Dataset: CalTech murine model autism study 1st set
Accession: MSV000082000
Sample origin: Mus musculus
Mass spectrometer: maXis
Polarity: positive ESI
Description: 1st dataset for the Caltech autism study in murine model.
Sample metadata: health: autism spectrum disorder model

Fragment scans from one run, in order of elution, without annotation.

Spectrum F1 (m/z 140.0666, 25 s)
MZ=78.9832; rel_int=148 | MZ=96.0774; rel_int=109 | MZ=97.0802; rel_int=113 | MZ=98.9743; rel_int=270 | MZ=111.0071; rel_int=122 | MZ=114.0897; rel_int=96 | MZ=116.9865; rel_int=201 | MZ=126.0209; rel_int=131 | MZ=134.9988; rel_int=157 | MZ=140.0681; rel_int=999

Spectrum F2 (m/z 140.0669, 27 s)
MZ=79.0428; rel_int=75 | MZ=95.9705; rel_int=78 | MZ=96.0777; rel_int=60 | MZ=98.9750; rel_int=598 | MZ=111.0034; rel_int=69 | MZ=116.9838; rel_int=465 | MZ=118.9388; rel_int=97 | MZ=119.0216; rel_int=118 | MZ=120.9921; rel_int=75 | MZ=134.9399; rel_int=54 | MZ=134.9951; rel_int=78 | MZ=140.0660; rel_int=999

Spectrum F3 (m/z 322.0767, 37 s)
MZ=84.0404; rel_int=404 | MZ=85.0459; rel_int=200 | MZ=120.0345; rel_int=173 | MZ=127.0411; rel_int=160 | MZ=130.0215; rel_int=169 | MZ=130.0505; rel_int=262 | MZ=138.0194; rel_int=222 | MZ=142.9544; rel_int=231 | MZ=156.0282; rel_int=280 | MZ=166.0474; rel_int=178 | MZ=174.0359; rel_int=315 | MZ=174.9689; rel_int=204 | MZ=176.9863; rel_int=169 | MZ=186.9703; rel_int=382 | MZ=188.0047; rel_int=164 | MZ=194.0414; rel_int=853 | MZ=195.0475; rel_int=364 | MZ=212.0526; rel_int=959 | MZ=222.0396; rel_int=262 | MZ=240.0504; rel_int=551 | MZ=240.9743; rel_int=200 | MZ=241.0480; rel_int=240 | MZ=258.0588; rel_int=937 | MZ=276.0682; rel_int=937 | MZ=277.0117; rel_int=186 | MZ=286.0551; rel_int=377 | MZ=304.0636; rel_int=999 | MZ=322.0720; rel_int=706

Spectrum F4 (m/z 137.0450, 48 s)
MZ=118.0646; rel_int=72 | MZ=119.0296; rel_int=107 | MZ=120.9902; rel_int=81 | MZ=137.0434; rel_int=999

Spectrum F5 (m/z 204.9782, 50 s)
MZ=87.0992; rel_int=49 | MZ=98.9756; rel_int=297 | MZ=116.9619; rel_int=46 | MZ=116.9840; rel_int=80 | MZ=131.9753; rel_int=51 | MZ=132.0073; rel_int=112 | MZ=133.9572; rel_int=49 | MZ=138.0552; rel_int=129 | MZ=139.9997; rel_int=49 | MZ=141.9973; rel_int=73 | MZ=142.9532; rel_int=188 | MZ=143.9932; rel_int=61 | MZ=144.9791; rel_int=46 | MZ=145.0475; rel_int=78 | MZ=150.9653; rel_int=80 | MZ=158.1133; rel_int=68 | MZ=158.9745; rel_int=999 | MZ=159.0387; rel_int=66 | MZ=162.9713; rel_int=61 | MZ=163.0190; rel_int=58 | MZ=170.9631; rel_int=51 | MZ=171.0325; rel_int=71 | MZ=174.9659; rel_int=63 | MZ=176.0217; rel_int=58 | MZ=176.9836; rel_int=463 | MZ=177.0069; rel_int=207 | MZ=195.0139; rel_int=83 | MZ=204.9788; rel_int=207

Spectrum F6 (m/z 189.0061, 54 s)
MZ=86.0946; rel_int=315 | MZ=95.0479; rel_int=108 | MZ=98.9749; rel_int=999 | MZ=100.9893; rel_int=195 | MZ=101.0050; rel_int=87 | MZ=116.9866; rel_int=319 | MZ=119.0000; rel_int=95 | MZ=128.9689; rel_int=124 | MZ=128.9880; rel_int=174 | MZ=132.0942; rel_int=112 | MZ=141.9551; rel_int=62 | MZ=142.0875; rel_int=79 | MZ=143.0029; rel_int=124 | MZ=143.1149; rel_int=133 | MZ=145.0745; rel_int=116 | MZ=155.0643; rel_int=91 | MZ=160.9879; rel_int=83 | MZ=161.0090; rel_int=228 | MZ=162.9619; rel_int=87 | MZ=165.0130; rel_int=253 | MZ=170.1203; rel_int=116 | MZ=180.0393; rel_int=87 | MZ=183.0047; rel_int=95 | MZ=189.0073; rel_int=510

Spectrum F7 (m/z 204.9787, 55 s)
MZ=84.0781; rel_int=91 | MZ=86.0937; rel_int=69 | MZ=91.0512; rel_int=86 | MZ=98.9747; rel_int=457 | MZ=99.9732; rel_int=66 | MZ=102.0345; rel_int=75 | MZ=116.9880; rel_int=108 | MZ=118.0918; rel_int=77 | MZ=130.9603; rel_int=89 | MZ=132.9566; rel_int=83 | MZ=139.9993; rel_int=72 | MZ=142.9541; rel_int=252 | MZ=144.9874; rel_int=113 | MZ=149.9560; rel_int=100 | MZ=150.9748; rel_int=91 | MZ=158.1217; rel_int=97 | MZ=158.9753; rel_int=404 | MZ=158.9949; rel_int=437 | MZ=159.9636; rel_int=69 | MZ=162.9868; rel_int=113 | MZ=176.0197; rel_int=108 | MZ=176.9862; rel_int=999 | MZ=181.0047; rel_int=77 | MZ=181.0314; rel_int=97 | MZ=183.0322; rel_int=80 | MZ=193.9817; rel_int=102 | MZ=195.0162; rel_int=138 | MZ=204.9807; rel_int=227

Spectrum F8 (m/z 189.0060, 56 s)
MZ=86.0983; rel_int=110 | MZ=86.1142; rel_int=125 | MZ=98.9753; rel_int=694 | MZ=99.9708; rel_int=149 | MZ=100.9930; rel_int=286 | MZ=110.9764; rel_int=94 | MZ=113.9646; rel_int=86 | MZ=116.9849; rel_int=188 | MZ=118.9987; rel_int=125 | MZ=123.0357; rel_int=141 | MZ=128.9825; rel_int=157 | MZ=130.0436; rel_int=118 | MZ=143.0028; rel_int=454 | MZ=143.1153; rel_int=153 | MZ=144.9626; rel_int=137 | MZ=145.0039; rel_int=110 | MZ=146.9920; rel_int=90 | MZ=147.0350; rel_int=114 | MZ=149.0017; rel_int=125 | MZ=150.8338; rel_int=86 | MZ=161.0106; rel_int=286 | MZ=162.9670; rel_int=94 | MZ=165.0106; rel_int=235 | MZ=166.9799; rel_int=90 | MZ=170.9977; rel_int=157 | MZ=171.0734; rel_int=118 | MZ=179.0214; rel_int=243 | MZ=189.0068; rel_int=999

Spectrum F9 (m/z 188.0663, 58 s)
MZ=84.9551; rel_int=44 | MZ=98.9504; rel_int=62 | MZ=98.9739; rel_int=578 | MZ=100.0769; rel_int=56 | MZ=116.0602; rel_int=49 | MZ=116.9861; rel_int=136 | MZ=120.9816; rel_int=62 | MZ=127.0384; rel_int=49 | MZ=128.9754; rel_int=64 | MZ=129.1059; rel_int=59 | MZ=130.0896; rel_int=116 | MZ=132.1051; rel_int=69 | MZ=141.9605; rel_int=139 | MZ=146.9942; rel_int=116 | MZ=153.0022; rel_int=90 | MZ=158.9770; rel_int=82 | MZ=159.9678; rel_int=51 | MZ=161.0096; rel_int=182 | MZ=162.9740; rel_int=69 | MZ=163.0331; rel_int=64 | MZ=171.0822; rel_int=62 | MZ=178.9948; rel_int=46 | MZ=179.0273; rel_int=74 | MZ=183.0083; rel_int=31 | MZ=188.0670; rel_int=999

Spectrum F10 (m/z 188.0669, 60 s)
MZ=79.0193; rel_int=134 | MZ=86.0941; rel_int=143 | MZ=90.9489; rel_int=51 | MZ=98.9525; rel_int=236 | MZ=98.9731; rel_int=689 | MZ=99.9758; rel_int=106 | MZ=104.0506; rel_int=120 | MZ=116.9834; rel_int=370 | MZ=117.9944; rel_int=97 | MZ=128.0830; rel_int=264 | MZ=128.9856; rel_int=314 | MZ=130.9619; rel_int=97 | MZ=137.9540; rel_int=92 | MZ=142.9969; rel_int=213 | MZ=145.9840; rel_int=79 | MZ=146.9959; rel_int=199 | MZ=147.0995; rel_int=111 | MZ=161.0107; rel_int=69 | MZ=163.0183; rel_int=102 | MZ=169.0172; rel_int=88 | MZ=169.9663; rel_int=83 | MZ=171.9889; rel_int=60 | MZ=180.0248; rel_int=97 | MZ=183.0160; rel_int=139 | MZ=188.0668; rel_int=999

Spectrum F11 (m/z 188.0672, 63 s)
MZ=86.0975; rel_int=200 | MZ=98.9746; rel_int=474 | MZ=100.9912; rel_int=211 | MZ=116.9812; rel_int=170 | MZ=128.9641; rel_int=104 | MZ=128.9857; rel_int=166 | MZ=132.0963; rel_int=85 | MZ=142.1260; rel_int=111 | MZ=143.0004; rel_int=322 | MZ=145.0040; rel_int=115 | MZ=145.1026; rel_int=96 | MZ=146.9907; rel_int=67 | MZ=153.9711; rel_int=52 | MZ=161.0124; rel_int=211 | MZ=163.0094; rel_int=74 | MZ=165.0076; rel_int=174 | MZ=170.9949; rel_int=89 | MZ=188.0697; rel_int=999

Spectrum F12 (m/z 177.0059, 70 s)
MZ=98.9732; rel_int=999 | MZ=116.9810; rel_int=58 | MZ=119.9463; rel_int=73 | MZ=126.9472; rel_int=48 | MZ=131.0011; rel_int=98 | MZ=133.9526; rel_int=65 | MZ=140.0241; rel_int=58 | MZ=149.0167; rel_int=86 | MZ=150.9509; rel_int=68 | MZ=150.9660; rel_int=60 | MZ=152.9991; rel_int=43 | MZ=158.9918; rel_int=284 | MZ=160.0755; rel_int=86 | MZ=160.7983; rel_int=48 | MZ=160.9571; rel_int=75 | MZ=162.9590; rel_int=50 | MZ=172.9707; rel_int=68 | MZ=177.0063; rel_int=659

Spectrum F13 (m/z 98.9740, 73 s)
MZ=98.5110; rel_int=76 | MZ=98.8674; rel_int=103 | MZ=98.9740; rel_int=999

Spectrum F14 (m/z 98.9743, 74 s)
MZ=97.9648; rel_int=38 | MZ=98.9539; rel_int=46 | MZ=98.9743; rel_int=999

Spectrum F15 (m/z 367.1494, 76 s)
MZ=97.0260; rel_int=85 | MZ=156.0824; rel_int=163 | MZ=160.0776; rel_int=109 | MZ=166.0656; rel_int=92 | MZ=168.0812; rel_int=112 | MZ=170.0614; rel_int=59 | MZ=182.0575; rel_int=70 | MZ=184.0700; rel_int=107 | MZ=208.0769; rel_int=61 | MZ=212.0644; rel_int=83 | MZ=217.0960; rel_int=80 | MZ=228.0659; rel_int=126 | MZ=230.0873; rel_int=195 | MZ=247.1075; rel_int=290 | MZ=248.1125; rel_int=116 | MZ=254.0720; rel_int=87 | MZ=258.1108; rel_int=66 | MZ=268.0927; rel_int=73 | MZ=271.1067; rel_int=54 | MZ=277.1282; rel_int=105 | MZ=313.1139; rel_int=63 | MZ=331.1233; rel_int=65 | MZ=332.1092; rel_int=66 | MZ=337.1984; rel_int=70 | MZ=349.1361; rel_int=71 | MZ=350.1288; rel_int=124 | MZ=351.1266; rel_int=53 | MZ=367.1489; rel_int=999

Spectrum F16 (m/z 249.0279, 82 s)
MZ=98.9750; rel_int=95 | MZ=101.9680; rel_int=45 | MZ=104.0523; rel_int=42 | MZ=120.0774; rel_int=48 | MZ=127.0357; rel_int=39 | MZ=131.0058; rel_int=39 | MZ=131.9733; rel_int=43 | MZ=132.9544; rel_int=42 | MZ=143.0025; rel_int=82 | MZ=161.0122; rel_int=116 | MZ=176.9530; rel_int=58 | MZ=176.9806; rel_int=58 | MZ=177.0190; rel_int=48 | MZ=189.0045; rel_int=690 | MZ=192.1952; rel_int=61 | MZ=204.9871; rel_int=56 | MZ=207.0167; rel_int=999 | MZ=208.0158; rel_int=68 | MZ=209.0140; rel_int=50 | MZ=220.9910; rel_int=40 | MZ=221.0396; rel_int=60 | MZ=221.9788; rel_int=40 | MZ=224.9941; rel_int=77 | MZ=225.0308; rel_int=125 | MZ=230.1623; rel_int=48 | MZ=231.9393; rel_int=43 | MZ=234.8966; rel_int=47 | MZ=247.0283; rel_int=58

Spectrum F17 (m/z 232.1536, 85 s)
MZ=85.0263; rel_int=141 | MZ=104.0566; rel_int=40 | MZ=128.9811; rel_int=68 | MZ=132.9627; rel_int=40 | MZ=139.9964; rel_int=39 | MZ=140.9564; rel_int=33 | MZ=144.0988; rel_int=48 | MZ=144.9541; rel_int=76 | MZ=157.9827; rel_int=33 | MZ=158.0098; rel_int=48 | MZ=160.8997; rel_int=46 | MZ=171.0599; rel_int=71 | MZ=172.9719; rel_int=55 | MZ=173.0768; rel_int=45 | MZ=175.0142; rel_int=33 | MZ=177.1657; rel_int=37 | MZ=187.9872; rel_int=42 | MZ=189.0011; rel_int=33 | MZ=190.0077; rel_int=34 | MZ=190.9592; rel_int=138 | MZ=191.9959; rel_int=37 | MZ=201.0795; rel_int=45 | MZ=204.9714; rel_int=42 | MZ=207.0023; rel_int=49 | MZ=207.0357; rel_int=39 | MZ=208.0247; rel_int=40 | MZ=215.1401; rel_int=49 | MZ=232.1546; rel_int=999

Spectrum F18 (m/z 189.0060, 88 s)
MZ=98.9744; rel_int=999 | MZ=100.9662; rel_int=136 | MZ=100.9853; rel_int=127 | MZ=102.9678; rel_int=70 | MZ=116.9663; rel_int=197 | MZ=116.9857; rel_int=446 | MZ=128.0231; rel_int=150 | MZ=130.9601; rel_int=127 | MZ=132.0986; rel_int=169 | MZ=134.9988; rel_int=108 | MZ=138.9880; rel_int=89 | MZ=143.0013; rel_int=422 | MZ=143.1152; rel_int=356 | MZ=144.9568; rel_int=164 | MZ=146.9919; rel_int=94 | MZ=161.0411; rel_int=84 | MZ=165.0014; rel_int=108 | MZ=169.0578; rel_int=160 | MZ=189.0079; rel_int=591

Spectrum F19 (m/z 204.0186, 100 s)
MZ=84.0812; rel_int=101 | MZ=97.9883; rel_int=118 | MZ=98.9747; rel_int=428 | MZ=113.0175; rel_int=147 | MZ=116.9637; rel_int=122 | MZ=116.9863; rel_int=118 | MZ=124.0743; rel_int=185 | MZ=131.9621; rel_int=155 | MZ=132.9538; rel_int=160 | MZ=139.9986; rel_int=323 | MZ=142.9550; rel_int=168 | MZ=144.9756; rel_int=126 | MZ=150.9718; rel_int=109 | MZ=156.9763; rel_int=185 | MZ=157.1257; rel_int=97 | MZ=157.9723; rel_int=151 | MZ=158.9724; rel_int=999 | MZ=158.9924; rel_int=323 | MZ=161.0255; rel_int=97 | MZ=162.0011; rel_int=92 | MZ=162.9542; rel_int=126 | MZ=163.0181; rel_int=139 | MZ=165.0195; rel_int=92 | MZ=175.9721; rel_int=105 | MZ=176.9796; rel_int=361 | MZ=177.0057; rel_int=269 | MZ=187.1356; rel_int=143 | MZ=195.0168; rel_int=273

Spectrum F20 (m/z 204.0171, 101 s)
MZ=98.9743; rel_int=346 | MZ=116.9828; rel_int=77 | MZ=129.0928; rel_int=108 | MZ=132.9556; rel_int=175 | MZ=134.9955; rel_int=115 | MZ=140.0033; rel_int=122 | MZ=142.9521; rel_int=290 | MZ=142.9978; rel_int=105 | MZ=144.9811; rel_int=213 | MZ=145.0091; rel_int=84 | MZ=145.0495; rel_int=73 | MZ=146.0264; rel_int=77 | MZ=148.9696; rel_int=133 | MZ=150.9696; rel_int=196 | MZ=151.0531; rel_int=112 | MZ=156.9762; rel_int=70 | MZ=157.9680; rel_int=77 | MZ=158.9722; rel_int=999 | MZ=159.9958; rel_int=84 | MZ=163.0163; rel_int=73 | MZ=174.9858; rel_int=77 | MZ=175.9775; rel_int=70 | MZ=176.9825; rel_int=492 | MZ=177.0014; rel_int=189 | MZ=181.0133; rel_int=73 | MZ=183.0218; rel_int=70 | MZ=195.0170; rel_int=94 | MZ=198.0586; rel_int=98

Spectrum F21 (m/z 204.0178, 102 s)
MZ=98.9739; rel_int=999 | MZ=116.9851; rel_int=237 | MZ=132.9993; rel_int=92 | MZ=140.9579; rel_int=92 | MZ=142.9939; rel_int=100 | MZ=144.9849; rel_int=156 | MZ=145.0080; rel_int=148 | MZ=145.0262; rel_int=132 | MZ=146.9853; rel_int=76 | MZ=156.9763; rel_int=160 | MZ=158.0127; rel_int=72 | MZ=158.9730; rel_int=622 | MZ=162.9583; rel_int=76 | MZ=162.9863; rel_int=257 | MZ=163.0164; rel_int=128 | MZ=167.0020; rel_int=112 | MZ=171.9787; rel_int=80 | MZ=173.9887; rel_int=213 | MZ=174.9943; rel_int=92 | MZ=176.9797; rel_int=365 | MZ=177.0077; rel_int=193 | MZ=180.9839; rel_int=104 | MZ=181.0306; rel_int=76 | MZ=183.0237; rel_int=108 | MZ=186.0690; rel_int=76 | MZ=187.9316; rel_int=100 | MZ=194.9942; rel_int=80 | MZ=195.0197; rel_int=297

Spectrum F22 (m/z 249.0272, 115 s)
MZ=81.0318; rel_int=126 | MZ=90.9037; rel_int=101 | MZ=98.9753; rel_int=253 | MZ=128.9878; rel_int=72 | MZ=145.0022; rel_int=118 | MZ=146.9580; rel_int=118 | MZ=147.9895; rel_int=76 | MZ=150.9705; rel_int=93 | MZ=162.0132; rel_int=143 | MZ=172.9596; rel_int=59 | MZ=178.9814; rel_int=89 | MZ=181.0390; rel_int=89 | MZ=185.9249; rel_int=114 | MZ=188.9240; rel_int=110 | MZ=189.0081; rel_int=434 | MZ=191.9646; rel_int=67 | MZ=206.0067; rel_int=110 | MZ=206.9715; rel_int=211 | MZ=207.0182; rel_int=999 | MZ=219.9203; rel_int=76 | MZ=225.0236; rel_int=131 | MZ=225.9716; rel_int=84 | MZ=229.0434; rel_int=101 | MZ=246.9404; rel_int=84

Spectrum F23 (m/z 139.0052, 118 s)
MZ=93.0337; rel_int=76 | MZ=96.9906; rel_int=50 | MZ=98.9740; rel_int=999 | MZ=105.0375; rel_int=118 | MZ=114.9718; rel_int=76 | MZ=116.9859; rel_int=244 | MZ=120.9918; rel_int=198 | MZ=124.0342; rel_int=179 | MZ=128.0074; rel_int=95 | MZ=134.9409; rel_int=95 | MZ=134.9961; rel_int=133 | MZ=139.0048; rel_int=625

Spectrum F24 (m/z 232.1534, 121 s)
MZ=76.0198; rel_int=16 | MZ=85.0268; rel_int=213 | MZ=86.0305; rel_int=22 | MZ=107.0815; rel_int=19 | MZ=113.9632; rel_int=19 | MZ=125.9930; rel_int=26 | MZ=140.0022; rel_int=16 | MZ=141.0479; rel_int=31 | MZ=144.9819; rel_int=17 | MZ=157.9892; rel_int=24 | MZ=162.9767; rel_int=26 | MZ=171.9652; rel_int=17 | MZ=173.0802; rel_int=105 | MZ=174.0844; rel_int=17 | MZ=176.0246; rel_int=17 | MZ=187.0046; rel_int=19 | MZ=189.0134; rel_int=20 | MZ=189.9779; rel_int=16 | MZ=190.9685; rel_int=27 | MZ=191.9707; rel_int=25 | MZ=192.9776; rel_int=23 | MZ=193.0854; rel_int=17 | MZ=204.9940; rel_int=24 | MZ=208.9760; rel_int=45 | MZ=210.9843; rel_int=32 | MZ=219.0115; rel_int=19 | MZ=228.9435; rel_int=16 | MZ=232.1545; rel_int=999

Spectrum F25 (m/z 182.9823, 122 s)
MZ=87.0045; rel_int=127 | MZ=90.9465; rel_int=68 | MZ=97.9722; rel_int=55 | MZ=98.9708; rel_int=55 | MZ=113.9639; rel_int=72 | MZ=126.0849; rel_int=59 | MZ=137.1303; rel_int=62 | MZ=141.0387; rel_int=117 | MZ=141.9588; rel_int=999 | MZ=157.9747; rel_int=55 | MZ=158.9840; rel_int=104 | MZ=159.9676; rel_int=124 | MZ=160.9727; rel_int=72 | MZ=161.0249; rel_int=107 | MZ=164.9665; rel_int=78 | MZ=165.0115; rel_int=124 | MZ=179.0343; rel_int=68 | MZ=181.0260; rel_int=85

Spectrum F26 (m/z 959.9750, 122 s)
MZ=169.9793; rel_int=103 | MZ=295.0385; rel_int=112 | MZ=353.9502; rel_int=183 | MZ=399.4393; rel_int=71 | MZ=426.9791; rel_int=107 | MZ=431.0934; rel_int=98 | MZ=554.7021; rel_int=76 | MZ=590.8065; rel_int=103 | MZ=609.8997; rel_int=103 | MZ=648.7344; rel_int=62 | MZ=678.2620; rel_int=54 | MZ=716.9777; rel_int=134 | MZ=751.4307; rel_int=54 | MZ=752.0751; rel_int=143 | MZ=763.7187; rel_int=116 | MZ=777.9888; rel_int=94 | MZ=778.0898; rel_int=76 | MZ=790.5353; rel_int=116 | MZ=796.8336; rel_int=107 | MZ=867.9758; rel_int=76 | MZ=885.0694; rel_int=112 | MZ=921.9893; rel_int=125 | MZ=922.0842; rel_int=85 | MZ=958.0524; rel_int=54 | MZ=959.9657; rel_int=999

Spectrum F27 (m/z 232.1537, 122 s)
MZ=85.0269; rel_int=269 | MZ=98.9751; rel_int=35 | MZ=130.9656; rel_int=88 | MZ=132.9572; rel_int=59 | MZ=135.0264; rel_int=35 | MZ=144.1034; rel_int=42 | MZ=150.9630; rel_int=26 | MZ=155.9728; rel_int=26 | MZ=156.9531; rel_int=26 | MZ=158.9988; rel_int=42 | MZ=159.9519; rel_int=33 | MZ=160.9884; rel_int=36 | MZ=162.9702; rel_int=71 | MZ=172.9713; rel_int=38 | MZ=173.0807; rel_int=100 | MZ=181.0313; rel_int=29 | MZ=185.9876; rel_int=45 | MZ=189.0098; rel_int=50 | MZ=190.9838; rel_int=31 | MZ=191.9482; rel_int=35 | MZ=191.9697; rel_int=32 | MZ=192.9774; rel_int=36 | MZ=193.0006; rel_int=28 | MZ=208.0163; rel_int=38 | MZ=208.9590; rel_int=28 | MZ=220.0004; rel_int=56 | MZ=226.9585; rel_int=86 | MZ=232.1553; rel_int=999

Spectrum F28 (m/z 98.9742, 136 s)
MZ=98.8401; rel_int=37 | MZ=98.9743; rel_int=999

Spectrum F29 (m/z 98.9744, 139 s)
MZ=98.5609; rel_int=27 | MZ=98.9746; rel_int=999 | MZ=99.3037; rel_int=25

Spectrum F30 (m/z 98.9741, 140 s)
MZ=81.9613; rel_int=37 | MZ=98.9734; rel_int=999
